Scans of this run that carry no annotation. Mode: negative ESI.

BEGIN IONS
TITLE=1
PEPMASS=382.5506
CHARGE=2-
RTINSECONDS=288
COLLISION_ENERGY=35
58.7581 139
67.0386 150
78.9587 999
119.0343 145
123.8809 143
134.0470 719
231.2910 138
275.4895 157
357.0887 202
521.8381 158
673.3760 136
680.9788 145
686.1445 152
719.9576 149
END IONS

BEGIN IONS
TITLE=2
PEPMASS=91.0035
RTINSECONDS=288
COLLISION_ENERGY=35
51.3460 934
55.7905 901
56.9205 957
62.2350 835
63.1750 952
63.4955 862
70.8988 909
73.2591 999
84.8140 993
87.3877 935
END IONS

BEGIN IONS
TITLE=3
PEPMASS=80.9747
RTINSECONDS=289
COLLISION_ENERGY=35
53.6658 994
57.9848 847
61.8404 905
62.5287 975
68.7234 896
69.8453 958
70.2991 772
73.9940 912
74.3519 982
76.9309 999
END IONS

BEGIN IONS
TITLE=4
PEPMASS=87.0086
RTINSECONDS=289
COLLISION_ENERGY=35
61.6515 999
62.7206 905
64.7459 830
72.0718 836
85.1389 813
END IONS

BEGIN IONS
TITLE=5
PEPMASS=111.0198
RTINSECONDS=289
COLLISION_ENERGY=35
53.5009 423
56.1479 451
79.4082 440
108.3733 446
111.0195 999
END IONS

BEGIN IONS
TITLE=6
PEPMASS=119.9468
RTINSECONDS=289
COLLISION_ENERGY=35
54.0293 82
58.9413 75
61.9881 999
64.0886 95
79.0528 76
102.8982 79
END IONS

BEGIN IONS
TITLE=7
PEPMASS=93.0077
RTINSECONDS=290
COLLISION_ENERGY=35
81.9921 990
83.5551 916
86.5381 999
END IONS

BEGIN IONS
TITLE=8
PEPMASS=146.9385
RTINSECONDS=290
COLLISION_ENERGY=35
61.9881 999
END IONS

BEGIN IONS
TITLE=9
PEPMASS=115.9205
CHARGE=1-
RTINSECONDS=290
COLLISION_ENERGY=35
57.9964 601
69.9804 651
99.9254 999
115.9204 763
END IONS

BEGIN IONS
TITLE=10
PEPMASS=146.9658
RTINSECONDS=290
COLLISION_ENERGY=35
61.9881 999
END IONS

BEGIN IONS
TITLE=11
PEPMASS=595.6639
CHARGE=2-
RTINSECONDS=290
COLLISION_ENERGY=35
78.9588 377
96.9691 56
111.0195 92
158.9251 253
272.9572 147
305.0179 66
323.0286 93
384.9837 113
402.9945 280
442.1926 128
586.6582 55
595.6635 999
603.2622 107
788.3344 93
END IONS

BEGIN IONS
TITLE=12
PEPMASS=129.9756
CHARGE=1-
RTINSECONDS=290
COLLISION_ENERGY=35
61.9881 999
END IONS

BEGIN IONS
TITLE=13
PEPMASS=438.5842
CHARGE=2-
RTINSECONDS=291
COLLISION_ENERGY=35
78.9587 999
96.9692 171
111.0195 255
128.0348 603
158.9248 446
160.0613 186
272.9563 164
323.0288 155
345.1301 139
384.9865 140
402.9943 583
438.5842 518
613.0023 113
782.4562 114
END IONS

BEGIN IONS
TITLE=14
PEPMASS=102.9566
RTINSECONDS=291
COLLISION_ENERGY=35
50.4886 964
50.6376 909
59.0132 878
77.2893 897
88.7740 999
END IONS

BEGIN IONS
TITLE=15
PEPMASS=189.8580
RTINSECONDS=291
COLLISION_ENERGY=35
61.9881 531
100.9332 136
130.9341 95
143.8649 999
161.8755 202
END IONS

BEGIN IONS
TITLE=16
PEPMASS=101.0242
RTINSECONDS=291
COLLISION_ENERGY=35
52.0978 977
56.1497 763
57.9262 810
91.7912 999
END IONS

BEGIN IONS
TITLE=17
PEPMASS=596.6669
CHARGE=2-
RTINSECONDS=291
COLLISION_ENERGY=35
78.9588 973
88.0396 143
158.9250 512
176.9359 163
272.9567 292
305.0182 236
384.9839 262
402.9952 492
442.1955 212
446.8215 131
596.6663 999
776.4391 125
788.4349 121
789.3304 161
END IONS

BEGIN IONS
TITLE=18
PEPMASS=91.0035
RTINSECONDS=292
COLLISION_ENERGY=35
52.9649 973
67.0500 982
71.0809 989
86.0279 999
END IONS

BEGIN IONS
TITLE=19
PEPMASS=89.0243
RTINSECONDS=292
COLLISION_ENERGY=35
51.7079 129
55.2836 142
56.5992 139
59.0135 222
66.7365 118
76.6422 150
76.9041 151
89.0241 999
END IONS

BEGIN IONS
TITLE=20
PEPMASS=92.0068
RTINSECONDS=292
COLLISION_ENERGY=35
56.3486 999
END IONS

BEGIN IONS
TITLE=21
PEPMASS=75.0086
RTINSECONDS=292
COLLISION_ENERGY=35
51.3794 175
53.7403 157
55.1569 153
64.0982 178
75.0085 999
END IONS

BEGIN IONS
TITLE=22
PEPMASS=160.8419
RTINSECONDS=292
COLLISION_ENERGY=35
63.0004 209
84.9571 202
85.9039 251
104.9858 250
116.0160 213
160.8417 999
END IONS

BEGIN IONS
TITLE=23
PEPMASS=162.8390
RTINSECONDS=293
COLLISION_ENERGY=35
61.9879 746
95.0272 326
118.9922 572
162.8384 999
END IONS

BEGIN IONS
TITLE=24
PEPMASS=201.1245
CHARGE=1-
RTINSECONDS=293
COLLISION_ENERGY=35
84.0021 585
116.9280 999
137.9793 608
201.1242 663
END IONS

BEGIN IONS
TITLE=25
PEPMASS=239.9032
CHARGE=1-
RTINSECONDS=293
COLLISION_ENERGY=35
99.0183 761
113.0270 740
131.0275 824
134.8843 999
174.9910 834
175.0571 744
192.8308 886
207.1756 749
214.9544 725
END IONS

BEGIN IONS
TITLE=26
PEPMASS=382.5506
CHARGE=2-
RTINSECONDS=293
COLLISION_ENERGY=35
60.0460 219
78.9586 999
109.1879 283
134.0466 625
149.9886 272
150.0041 291
150.0113 270
150.0185 228
173.5540 428
222.4690 256
251.1818 221
327.6458 243
339.0795 230
584.1942 239
END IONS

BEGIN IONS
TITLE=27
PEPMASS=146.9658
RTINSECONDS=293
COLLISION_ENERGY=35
61.9881 999
END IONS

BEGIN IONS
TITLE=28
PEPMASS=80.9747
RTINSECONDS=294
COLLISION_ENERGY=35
53.2737 926
60.7320 999
61.3422 842
64.3381 887
66.0733 843
72.2237 819
72.5018 826
END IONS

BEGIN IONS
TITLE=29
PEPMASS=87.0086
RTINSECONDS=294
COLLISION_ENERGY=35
70.5850 707
71.2346 710
79.4013 823
84.9498 683
87.0084 999
END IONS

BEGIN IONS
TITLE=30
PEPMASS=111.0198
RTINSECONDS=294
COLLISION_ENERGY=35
62.9585 398
73.0307 463
77.8949 428
111.0195 999
END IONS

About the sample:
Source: Vibrio cholerae
Mass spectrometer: Thermo Fusion Orbitrap
Study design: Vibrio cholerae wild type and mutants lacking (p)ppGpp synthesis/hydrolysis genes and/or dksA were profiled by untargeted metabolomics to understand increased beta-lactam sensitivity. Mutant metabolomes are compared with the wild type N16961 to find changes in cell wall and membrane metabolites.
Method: rp neg
Strain: N16961 background
Material: bacterial cells
Sample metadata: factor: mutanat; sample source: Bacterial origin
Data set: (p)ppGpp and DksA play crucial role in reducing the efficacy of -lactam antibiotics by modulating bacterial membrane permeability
